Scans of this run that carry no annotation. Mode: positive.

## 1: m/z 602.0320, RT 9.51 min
74.080:4.6
102.065:6.8
133.085:9.2
133.112:4.8
144.076:7.2
152.067:5.3
161.061:4.7
163.146:5.3
177.110:10.1
183.172:5.0
205.084:5.6
218.156:4.6
227.198:100.0
228.200:15.3
284.136:5.4
297.186:5.0
313.155:5.6
317.202:10.0
333.194:13.4
333.271:5.0
351.170:4.9
372.193:5.0
377.216:8.9
419.235:5.6
557.321:5.5
558.946:5.2
561.303:5.6
600.418:4.8

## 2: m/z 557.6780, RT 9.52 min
102.069:5.2
133.087:5.8
144.076:14.6
145.014:6.2
160.045:9.6
160.114:4.4
177.110:6.5
177.132:5.0
183.172:5.0
196.088:4.4
225.964:5.5
227.200:100.0
228.206:28.8
289.166:4.6
333.186:5.9
377.230:8.2
399.252:8.3
411.242:5.1
453.763:5.6
501.361:5.5
507.282:4.9
515.678:4.9
551.306:6.8

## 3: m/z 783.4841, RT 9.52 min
110.010:3.7
124.088:3.9
126.044:3.9
133.086:9.4
144.077:7.3
146.094:5.5
155.066:5.8
166.089:5.6
177.113:5.7
188.104:3.7
219.133:3.8
221.147:4.4
221.830:3.7
227.201:100.0
228.204:20.3
229.206:6.5
287.169:4.3
303.262:3.6
316.966:3.6
333.181:5.5
354.087:3.9
376.684:3.7
399.274:5.0
476.239:3.8
640.155:4.1
771.393:3.7
781.007:3.7
783.474:51.2

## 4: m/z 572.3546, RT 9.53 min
89.071:4.2
112.077:3.9
133.087:16.8
144.078:10.5
155.070:4.8
166.095:4.1
168.102:3.8
177.112:5.5
177.141:3.9
221.142:6.4
226.266:3.8
227.202:100.0
228.204:16.6
262.128:4.0
274.151:4.4
279.183:3.8
310.145:5.1
333.187:5.2
341.268:6.5
401.088:4.9
406.667:4.1
408.232:3.8
422.250:4.7
486.182:6.4
487.207:5.7
496.925:3.8
569.321:5.7
570.299:4.0

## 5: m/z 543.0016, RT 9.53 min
89.060:4.7
122.065:6.1
125.055:5.2
133.085:21.2
144.077:10.3
152.061:4.9
177.114:10.1
183.177:8.8
189.050:6.2
204.118:5.3
210.125:9.3
227.201:100.0
228.205:25.1
240.116:5.3
252.199:4.9
253.074:7.2
263.178:4.9
265.162:6.4
274.151:5.1
321.136:5.3
329.188:5.4
359.034:4.9
377.212:6.5
419.210:5.0
428.165:5.0
448.287:5.1
515.267:4.9
540.631:5.1

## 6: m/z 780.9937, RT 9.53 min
126.084:4.2
131.079:3.8
133.084:8.5
144.082:3.7
146.095:6.5
163.147:4.2
166.094:6.1
177.115:8.9
178.111:3.7
221.145:3.4
227.202:100.0
227.264:3.5
228.205:9.5
229.206:6.4
271.228:3.9
279.194:3.5
293.212:7.4
294.214:4.6
295.220:4.4
317.047:3.4
323.261:3.4
333.189:3.7
359.279:4.8
451.266:3.8
532.827:3.3
570.228:3.9
656.401:3.3
681.380:3.4

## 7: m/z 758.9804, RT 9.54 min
124.080:2.9
133.085:8.1
134.089:3.6
144.078:5.2
146.093:3.0
153.129:3.0
155.070:3.4
166.088:5.0
175.107:3.1
177.114:4.0
188.102:4.3
199.121:2.8
221.132:4.0
227.201:100.0
227.255:4.1
228.201:11.0
301.205:4.2
333.190:4.1
377.217:3.7
405.212:2.8
422.073:2.8
432.233:3.1
467.309:4.2
489.309:2.8
496.148:3.5
531.252:2.9
684.977:2.8
695.453:2.9

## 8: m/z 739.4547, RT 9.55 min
59.033:3.7
95.087:4.3
109.100:3.8
115.113:4.0
133.086:12.8
155.068:4.4
170.024:3.8
177.115:13.4
183.179:4.9
188.100:5.3
200.127:3.7
201.107:4.1
227.200:100.0
227.264:4.0
228.204:12.6
232.124:6.2
240.111:6.1
265.154:6.0
301.167:4.1
315.189:4.4
315.261:3.7
333.189:5.0
377.212:6.3
386.229:3.9
461.291:5.2
541.180:3.9
613.319:4.8
739.448:50.8

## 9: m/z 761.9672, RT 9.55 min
133.086:18.4
144.069:8.7
144.930:6.5
159.113:6.6
174.081:6.8
177.113:23.2
199.172:5.6
210.110:9.3
218.099:5.6
221.135:7.8
227.201:100.0
228.208:20.5
250.028:5.6
250.179:5.9
327.203:6.9
381.307:5.7
392.796:5.9
401.253:5.6
419.273:8.6
461.103:5.7
485.193:6.2
618.655:6.6
671.363:8.7
695.925:7.6
713.204:6.6
735.755:6.2
758.946:7.8
761.960:63.5

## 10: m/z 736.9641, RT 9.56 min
102.067:6.0
113.091:3.8
133.087:19.5
144.076:5.6
145.069:3.6
155.096:5.1
162.125:5.1
166.085:6.8
168.112:4.1
175.094:4.8
177.115:5.0
183.172:3.7
188.104:5.6
199.121:4.1
221.137:6.3
225.189:3.7
227.201:100.0
228.205:11.3
271.224:4.7
285.139:4.0
295.263:4.2
307.255:3.6
333.194:4.3
335.001:3.7
435.350:3.6
439.875:3.7
457.289:3.8
534.312:3.7

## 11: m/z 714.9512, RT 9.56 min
102.065:9.1
117.092:3.5
122.065:4.3
133.087:6.0
177.114:3.8
188.150:3.6
191.178:3.4
221.139:4.9
221.164:3.8
227.201:100.0
228.204:22.3
229.201:4.0
271.147:3.2
289.156:5.0
290.101:3.2
301.716:3.2
305.192:3.6
312.216:3.6
333.184:4.1
349.243:3.3
353.226:3.2
376.209:3.6
588.878:3.5
589.322:4.7
600.146:3.6
647.375:3.7
648.943:3.6
694.403:3.3

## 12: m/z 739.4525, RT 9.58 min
102.066:4.3
124.076:4.4
133.084:6.5
144.078:5.0
163.144:4.3
166.087:7.6
175.096:7.8
188.106:4.6
210.120:4.4
226.897:5.0
227.201:100.0
228.203:19.4
228.992:4.4
232.128:4.6
301.215:6.5
301.693:5.0
423.314:5.1
441.313:4.4
474.999:4.8
507.321:4.6
575.285:4.6
585.172:5.0
605.620:4.5
673.394:4.9
681.421:5.2
736.435:9.4
736.940:5.0
739.450:49.9

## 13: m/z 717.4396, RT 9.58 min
91.013:5.7
117.091:10.5
124.090:6.7
133.086:27.5
144.078:10.2
146.101:6.0
159.007:5.4
166.094:5.9
199.101:5.6
225.155:5.6
227.200:100.0
227.970:6.3
228.203:29.7
229.148:7.0
229.201:8.0
259.144:5.7
317.215:6.5
341.212:7.3
348.172:6.3
361.222:6.2
421.244:9.1
442.185:5.6
511.278:6.5
543.321:7.5
622.155:5.7
659.792:5.5
715.449:7.0
717.437:52.1

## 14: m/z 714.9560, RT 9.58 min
109.103:5.7
120.064:4.6
133.086:14.0
144.078:5.0
155.096:5.4
177.113:8.4
214.112:4.5
221.140:4.5
227.202:100.0
228.207:14.4
257.175:5.9
259.118:4.5
271.181:4.5
271.223:6.9
323.150:4.5
333.194:8.7
334.189:6.3
336.226:4.5
352.116:4.8
357.259:4.9
375.197:4.5
400.681:5.2
401.433:5.4
441.290:6.3
509.341:5.0
554.274:4.7
648.420:4.7
713.454:5.2

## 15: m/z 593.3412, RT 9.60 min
167.096:2.4
180.104:45.5
181.109:8.1
227.203:12.7
273.163:2.2
299.145:6.8
300.143:2.8
301.159:100.0
302.163:19.2
303.168:2.8

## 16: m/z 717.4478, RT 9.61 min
102.070:7.7
109.051:7.0
129.062:6.8
133.086:16.3
155.073:6.8
168.113:8.1
174.073:6.8
177.113:10.2
199.100:7.1
227.202:100.0
228.205:36.0
237.190:6.8
271.225:8.8
271.237:7.6
275.158:6.8
380.101:6.9
401.219:6.9
402.205:6.8
437.211:7.2
443.727:6.8
463.266:7.1
529.349:6.9
531.313:7.6
651.409:11.4
685.370:9.2
714.877:7.3
714.915:10.1
717.442:48.4

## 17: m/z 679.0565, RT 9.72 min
102.061:16.2
108.081:6.8
121.093:9.2
133.078:25.5
135.109:9.2
144.068:16.2
149.120:9.8
166.080:24.9
168.095:10.0
177.100:25.1
221.126:8.2
227.188:8.3
232.116:10.3
265.231:10.3
309.262:100.0
310.265:56.0
327.266:7.4
349.162:7.7
365.116:19.0
393.188:7.3
437.207:7.8
471.231:8.3
481.231:10.6
525.261:9.1
533.309:7.1
553.321:7.4
595.292:7.2
665.208:6.9

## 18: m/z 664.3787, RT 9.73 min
107.082:8.3
109.094:7.2
124.068:8.2
133.079:20.0
135.110:11.8
144.069:14.9
145.098:8.9
166.081:14.6
175.085:8.0
177.100:16.0
188.091:8.7
210.105:11.9
221.127:12.3
227.186:14.3
309.259:100.0
310.265:33.8
311.263:9.7
339.181:8.2
365.119:9.7
393.189:7.8
437.257:10.7
463.216:8.1
471.239:9.7
481.234:9.7
525.248:8.8
569.263:8.0
595.297:9.1
613.296:11.3

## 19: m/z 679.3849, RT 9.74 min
109.092:8.0
123.109:9.3
124.077:6.0
127.086:5.9
133.077:10.8
134.082:10.9
144.068:10.6
164.085:5.9
166.079:8.2
177.105:23.4
186.824:6.0
188.090:9.8
207.046:6.6
210.103:7.7
227.185:7.4
240.103:5.8
264.094:5.7
309.259:100.0
310.261:15.2
311.270:6.6
317.689:6.2
349.158:8.5
365.114:10.1
367.122:5.7
393.191:6.6
437.208:11.8
481.231:6.7
501.262:6.0

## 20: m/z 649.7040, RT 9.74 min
109.094:6.1
121.093:7.0
133.078:12.4
133.103:6.6
134.077:6.0
135.108:9.9
144.070:8.0
166.080:12.8
177.100:12.4
188.090:10.1
199.115:7.3
221.124:6.4
227.187:8.3
232.118:10.0
241.207:12.7
254.138:5.9
265.240:7.1
266.236:5.9
291.180:6.0
291.253:8.3
309.261:100.0
310.264:18.4
311.269:7.9
335.233:8.6
363.101:6.2
393.191:9.9
481.235:9.6
507.235:7.4

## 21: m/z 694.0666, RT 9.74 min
102.059:11.0
109.092:13.2
117.080:11.9
125.018:11.2
133.081:27.3
135.106:22.5
144.067:16.9
166.081:19.9
177.100:29.2
187.144:17.9
188.092:11.0
191.168:14.7
227.186:22.0
228.184:11.9
241.208:17.7
243.137:10.9
309.260:100.0
310.262:52.9
311.272:16.7
437.207:25.6
443.228:14.2
512.121:16.2
512.162:14.5
513.318:11.9
525.265:15.0
651.690:19.6
684.359:11.0
692.351:12.4

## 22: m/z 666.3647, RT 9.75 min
133.076:18.5
135.109:8.5
144.066:18.7
166.078:10.9
177.101:18.1
218.083:10.7
221.125:8.3
241.120:8.7
243.105:8.6
254.128:8.8
277.077:9.2
309.167:9.6
309.262:100.0
310.264:18.2
310.315:8.8
331.151:9.3
337.189:8.4
349.170:9.8
394.193:13.2
437.205:12.6
466.168:9.3
481.232:19.6
525.258:11.2
598.339:8.7
663.395:20.9
664.037:10.3
664.394:49.4
666.365:46.3

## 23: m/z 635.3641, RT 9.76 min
109.099:7.2
123.109:6.9
133.078:29.5
144.068:17.2
147.088:8.7
155.091:10.4
166.079:14.1
177.102:26.0
178.108:11.2
189.160:7.7
210.105:7.0
221.128:8.0
232.115:8.1
241.205:7.6
265.146:6.7
265.237:7.0
291.250:11.2
309.192:6.8
309.260:100.0
310.262:28.2
311.273:9.2
324.196:6.8
327.265:10.4
331.160:6.9
337.186:7.3
365.119:8.4
437.216:7.3
569.275:7.4

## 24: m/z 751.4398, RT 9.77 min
124.076:1.6
144.074:2.0
155.074:1.7
164.932:1.8
181.130:1.7
227.185:6.4
228.187:3.3
255.118:1.8
269.197:1.7
309.260:2.8
312.140:2.2
321.942:1.8
330.226:1.6
365.128:1.8
391.161:1.6
393.174:2.0
430.479:1.6
438.758:1.6
444.191:1.7
491.416:1.8
495.363:1.6
505.519:1.9
512.897:2.0
658.017:1.6
712.654:1.7
714.831:1.6
749.417:1.7
751.439:100.0

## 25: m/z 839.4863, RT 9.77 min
104.044:3.1
132.980:3.7
133.078:5.7
147.001:4.0
155.062:3.4
175.119:3.1
177.100:5.2
181.096:3.3
227.189:4.1
228.195:6.7
229.167:3.1
229.194:4.2
238.873:3.6
292.235:3.5
306.179:3.9
354.166:3.7
362.202:3.8
396.169:3.7
426.208:3.2
446.238:3.2
514.253:3.3
525.638:3.6
541.222:3.4
580.304:3.2
615.336:3.3
742.939:3.6
821.511:3.2
839.485:100.0

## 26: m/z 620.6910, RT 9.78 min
95.081:14.8
121.093:8.1
133.079:19.4
140.067:7.5
144.068:8.6
147.028:7.4
149.120:7.1
166.081:13.6
177.102:16.6
196.080:8.7
218.078:8.5
221.129:7.8
241.204:12.4
247.223:7.4
277.086:10.0
309.262:100.0
310.266:31.6
311.924:7.5
331.945:7.2
351.938:7.1
413.959:7.6
455.964:11.7
475.964:11.0
477.957:18.9
494.297:7.6
525.257:7.1
539.975:19.0
557.992:11.4

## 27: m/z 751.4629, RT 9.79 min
124.086:1.2
149.129:1.3
151.036:1.0
154.127:1.0
177.108:1.8
192.006:0.9
227.193:5.8
227.223:0.9
228.197:3.4
229.203:2.7
309.281:1.5
310.278:1.0
315.259:1.4
331.204:1.6
337.209:1.1
341.277:1.2
371.192:1.0
419.721:0.9
451.262:1.3
455.164:1.0
457.319:0.9
481.208:1.0
494.206:1.1
504.238:1.4
586.645:1.1
590.682:1.2
747.504:1.0
751.463:100.0

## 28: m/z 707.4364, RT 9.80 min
123.113:0.8
161.077:0.7
166.084:1.1
174.066:0.8
188.098:0.7
221.083:0.9
227.195:3.0
228.198:3.8
229.200:1.4
292.271:0.7
293.199:0.9
309.272:1.7
310.281:1.1
341.256:0.8
355.173:0.7
371.196:0.8
381.227:0.7
398.265:1.0
412.185:0.7
467.042:0.8
525.265:0.7
639.326:0.7
661.841:0.7
704.979:1.0
705.425:1.1
705.646:0.8
705.931:0.8
707.437:100.0

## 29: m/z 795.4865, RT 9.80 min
133.101:2.0
173.123:1.9
181.114:3.3
227.193:7.6
228.201:4.8
230.072:2.2
255.224:3.1
267.057:2.0
317.094:2.1
322.232:1.9
327.025:1.9
327.221:3.0
341.258:2.2
351.176:2.0
387.180:1.9
396.244:2.3
410.186:2.3
417.253:2.7
432.130:1.9
480.301:1.9
516.814:2.1
555.745:2.2
622.391:2.2
663.430:2.8
713.015:2.0
730.874:2.1
793.436:2.4
795.487:100.0

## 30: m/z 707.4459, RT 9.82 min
97.099:0.9
99.036:0.7
144.077:1.4
149.133:0.7
177.111:1.1
191.997:0.7
227.199:4.9
228.202:1.8
229.205:1.0
247.181:0.7
250.077:0.7
273.237:0.9
309.275:2.8
310.278:1.1
386.251:0.6
393.302:0.7
409.105:0.7
411.263:0.6
435.257:0.6
494.756:0.6
507.269:0.7
509.207:0.6
509.288:0.7
525.187:0.9
533.804:0.9
582.361:0.7
702.465:0.8
707.446:100.0

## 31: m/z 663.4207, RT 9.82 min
121.099:0.6
144.073:0.7
176.975:0.7
177.109:1.4
179.145:0.9
203.169:0.7
221.118:0.6
227.193:1.9
228.200:0.8
245.064:0.7
292.149:1.0
309.273:4.9
309.320:0.7
310.277:1.3
353.285:0.8
357.241:0.7
365.094:0.7
365.128:0.7
368.133:0.7
463.249:1.3
481.258:0.9
493.196:0.6
529.308:0.7
529.830:0.6
587.727:0.8
622.342:0.7
661.125:0.6
663.422:100.0

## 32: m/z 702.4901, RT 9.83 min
133.083:8.9
177.110:4.0
227.197:100.0
228.201:24.2
259.088:2.1
271.223:4.2
309.275:5.1
359.223:2.3
433.255:2.6

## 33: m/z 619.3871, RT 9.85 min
102.066:1.5
119.040:1.1
133.081:2.3
144.073:1.3
166.081:1.8
177.111:1.9
188.101:0.8
212.914:0.8
227.192:1.5
228.199:2.9
232.119:0.8
241.204:1.1
241.261:0.8
265.243:1.3
290.922:1.1
309.270:6.6
310.268:1.4
312.130:0.8
321.230:0.8
335.181:1.0
419.212:1.2
437.220:0.8
475.976:0.9
481.247:0.9
539.988:2.8
540.986:1.2
566.292:0.8
619.387:100.0

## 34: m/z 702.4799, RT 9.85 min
133.082:12.9
166.084:2.8
177.107:5.1
227.194:100.0
228.197:18.8
229.205:3.1
265.164:3.1
271.223:2.3
309.273:4.6
325.267:2.7
359.264:2.6
702.483:3.3

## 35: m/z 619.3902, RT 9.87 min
133.083:2.1
135.113:0.9
145.025:0.9
147.042:1.1
177.106:1.7
179.125:0.8
227.194:2.2
228.199:0.9
229.203:0.8
232.123:1.0
241.208:0.8
309.274:5.9
310.279:1.2
311.944:1.4
321.233:1.1
335.115:1.6
341.211:0.9
393.959:1.3
413.988:0.8
415.500:0.8
415.963:1.8
419.212:1.3
475.984:1.6
477.982:2.0
507.322:0.9
539.997:2.8
558.012:1.8
619.391:100.0

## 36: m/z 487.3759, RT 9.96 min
107.972:4.8
133.084:4.4
135.117:4.5
142.071:4.4
159.119:4.9
162.125:5.0
163.030:4.9
173.097:5.4
179.105:4.8
188.157:5.2
189.084:4.7
194.085:5.4
201.177:5.4
210.125:4.8
218.112:5.4
232.145:4.5
235.160:5.2
248.165:5.3
248.186:5.0
301.136:15.6
330.133:5.4
337.261:4.6
342.689:4.9
371.087:4.5
381.310:4.8
485.355:5.5
485.457:5.2
487.376:100.0

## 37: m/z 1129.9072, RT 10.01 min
135.118:2.7
149.134:3.5
163.150:3.2
169.124:2.8
177.165:3.5
195.138:5.3
205.197:2.5
209.156:3.0
223.170:4.4
231.211:3.1
237.186:3.6
245.228:3.8
249.188:5.1
263.203:5.0
323.275:5.1
324.281:2.3
341.286:15.0
342.290:4.5
359.298:100.0
360.301:30.9
361.304:4.2
699.577:3.1

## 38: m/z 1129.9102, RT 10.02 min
135.118:3.1
149.135:4.4
163.151:3.6
169.123:3.7
177.165:3.0
181.125:2.5
191.180:5.1
195.141:4.9
203.180:3.1
209.156:3.9
223.171:3.5
231.214:2.2
237.188:2.5
245.228:5.1
249.185:5.7
263.203:3.6
277.218:2.9
323.276:8.2
341.288:17.3
342.292:3.3
359.298:100.0
360.301:29.7
361.302:3.9

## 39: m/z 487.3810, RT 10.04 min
97.064:7.0
119.084:6.6
133.101:8.2
149.096:7.6
163.155:8.8
177.169:10.6
212.146:7.8
222.198:6.7
231.170:7.1
244.124:7.1
251.124:8.9
259.176:7.1
260.243:6.9
276.907:8.2
283.211:7.0
297.070:11.5
301.221:7.1
302.150:13.1
305.163:6.9
312.738:8.1
337.106:7.0
372.185:7.1
421.299:7.1
438.299:7.3
440.791:7.2
457.796:7.2
485.359:13.6
487.377:100.0

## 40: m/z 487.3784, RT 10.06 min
107.090:10.1
109.105:11.0
121.101:8.8
133.082:8.6
135.124:9.1
144.071:10.6
146.116:10.4
164.160:9.4
173.134:15.2
183.060:10.7
185.161:10.6
187.081:10.6
193.030:11.0
202.172:9.8
207.154:9.4
207.174:10.1
250.187:10.6
251.156:10.6
283.954:9.7
301.147:13.8
309.291:13.5
313.270:15.2
323.258:9.1
451.261:10.6
473.252:8.9
485.327:11.8
485.361:17.3
487.382:100.0

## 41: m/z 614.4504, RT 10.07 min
144.076:17.2
191.173:11.7
202.084:13.5
214.206:11.7
227.202:100.0
228.204:36.3
229.205:11.9
301.143:21.4
309.283:16.9
310.295:14.8
325.272:21.7
327.231:19.5
335.128:20.1
336.125:14.8
337.269:16.7
339.248:15.8
359.296:21.0
360.292:12.4
399.183:11.2
411.215:12.7
413.213:24.0
415.218:22.1
417.213:14.9
429.200:12.3
431.231:16.4
433.224:13.3
433.252:13.1
433.264:16.8

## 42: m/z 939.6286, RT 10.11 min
95.049:4.2
125.068:6.9
133.082:4.3
166.091:7.9
193.135:4.8
219.027:4.3
271.165:6.4
309.278:12.6
310.289:12.6
311.290:6.6
325.278:9.0
345.157:4.3
349.279:4.3
360.302:8.3
363.247:5.6
399.293:4.7
442.366:4.3
501.652:4.4
544.306:6.8
553.349:4.5
555.853:4.3
561.293:5.5
584.424:4.3
680.790:4.6
695.458:5.7
750.505:4.9
754.556:4.3
939.632:100.0

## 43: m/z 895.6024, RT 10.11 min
109.102:3.1
133.090:5.4
142.940:4.8
142.947:3.5
147.124:3.0
149.059:3.2
187.103:2.8
192.180:2.9
219.131:2.9
262.203:3.6
288.139:2.9
309.277:9.2
310.286:5.7
325.276:5.6
326.281:6.4
333.205:2.9
346.199:2.9
397.234:3.9
415.203:3.3
417.217:4.3
519.305:4.8
520.255:2.9
521.319:4.2
535.302:4.4
544.704:2.9
619.899:3.0
857.618:3.1
895.604:100.0

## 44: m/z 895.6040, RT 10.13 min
121.079:1.9
124.083:2.2
133.083:2.9
168.102:2.0
175.088:1.8
177.162:2.0
221.129:1.7
302.108:1.7
309.281:6.9
310.286:4.5
311.286:2.1
325.279:2.5
328.296:2.8
353.210:2.1
354.335:1.8
395.273:1.8
406.228:1.9
451.276:2.7
487.380:2.5
500.789:2.2
510.749:1.8
523.340:2.9
535.303:1.9
546.720:2.1
697.945:1.7
763.318:2.0
842.434:2.2
895.603:100.0

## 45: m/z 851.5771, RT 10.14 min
133.085:1.5
157.064:1.3
161.137:1.7
177.116:1.4
265.177:1.3
271.093:1.3
309.279:6.4
310.284:4.7
311.283:1.9
325.273:2.6
327.317:1.8
359.296:2.3
413.224:2.0
415.211:1.7
419.276:1.7
433.174:1.5
451.345:1.6
454.337:1.9
457.292:1.4
497.352:1.4
512.889:1.6
578.911:1.6
612.893:1.6
625.979:1.4
708.027:1.3
733.438:1.4
848.651:1.7
851.580:100.0

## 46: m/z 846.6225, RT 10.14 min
109.103:2.3
133.087:8.6
134.095:3.5
177.114:9.1
221.135:2.1
241.217:2.8
265.162:2.6
266.161:2.2
291.294:2.1
309.281:100.0
309.329:2.4
310.283:21.4
327.292:7.2
328.299:3.1
335.294:3.0
353.312:4.3
354.310:6.4
471.342:2.0
811.584:8.4
846.619:7.8

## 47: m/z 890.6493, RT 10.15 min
107.084:5.7
133.088:12.5
142.941:4.4
177.110:17.5
219.125:4.3
241.161:3.0
265.257:3.5
308.094:3.0
309.282:100.0
309.342:3.5
310.283:18.9
311.969:3.1
327.287:4.9
335.293:4.0
336.296:3.2
353.304:4.3
391.248:7.6
393.258:3.4
415.217:4.5
416.217:5.0
431.236:3.5
433.224:4.0
441.357:4.5
451.276:3.7
517.290:4.0
855.620:5.8
857.608:3.3
890.642:8.6

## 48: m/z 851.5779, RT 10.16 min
133.087:3.1
135.096:1.1
173.048:1.3
188.102:1.3
225.174:1.1
309.282:8.6
310.288:7.0
311.288:2.1
325.281:2.6
333.176:1.2
351.253:2.7
412.211:1.2
413.258:1.1
415.261:1.2
426.474:1.1
449.244:1.3
455.358:1.4
476.328:1.4
482.377:1.1
499.158:1.5
523.342:1.5
613.923:1.4
629.839:1.1
643.381:1.8
713.492:1.3
716.106:1.3
849.524:1.3
851.579:100.0

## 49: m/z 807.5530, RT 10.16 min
134.092:1.0
149.118:1.1
180.108:1.0
199.168:1.2
222.139:1.6
240.147:1.3
247.199:1.1
284.691:1.0
291.089:1.0
299.249:1.0
309.281:3.7
310.279:5.6
311.289:2.2
325.277:3.2
329.107:1.0
337.300:1.0
357.286:1.2
391.241:1.1
410.237:1.1
413.213:1.1
431.239:1.0
731.228:1.1
744.126:1.0
768.572:1.8
769.576:1.5
805.500:1.1
805.593:1.0
807.552:100.0

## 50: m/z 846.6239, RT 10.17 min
127.075:2.0
133.086:7.2
135.116:2.5
149.136:3.7
175.094:2.1
177.113:14.7
177.172:2.4
221.144:2.6
241.223:4.1
247.242:2.4
291.268:2.7
309.282:100.0
309.362:2.4
310.285:21.7
311.292:3.4
325.283:2.3
327.292:7.0
328.285:2.3
335.307:2.2
336.305:2.2
351.260:2.8
353.308:4.4
354.318:3.3
435.336:2.0
811.593:9.0
812.581:2.7
846.617:7.5

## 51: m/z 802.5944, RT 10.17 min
133.087:7.0
177.114:6.2
221.141:2.8
265.253:3.1
301.149:2.7
309.282:100.0
310.285:20.8
311.289:6.2
327.292:7.4
335.299:3.1
353.305:2.5
441.359:2.1
767.562:3.9
802.598:4.6

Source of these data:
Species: Homo sapiens
Instrument: maXis
Study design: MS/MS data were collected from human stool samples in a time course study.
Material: stool
Method: maXis instrument, MS/MS
Data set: Human Stool Study from Human Stool
MassIVE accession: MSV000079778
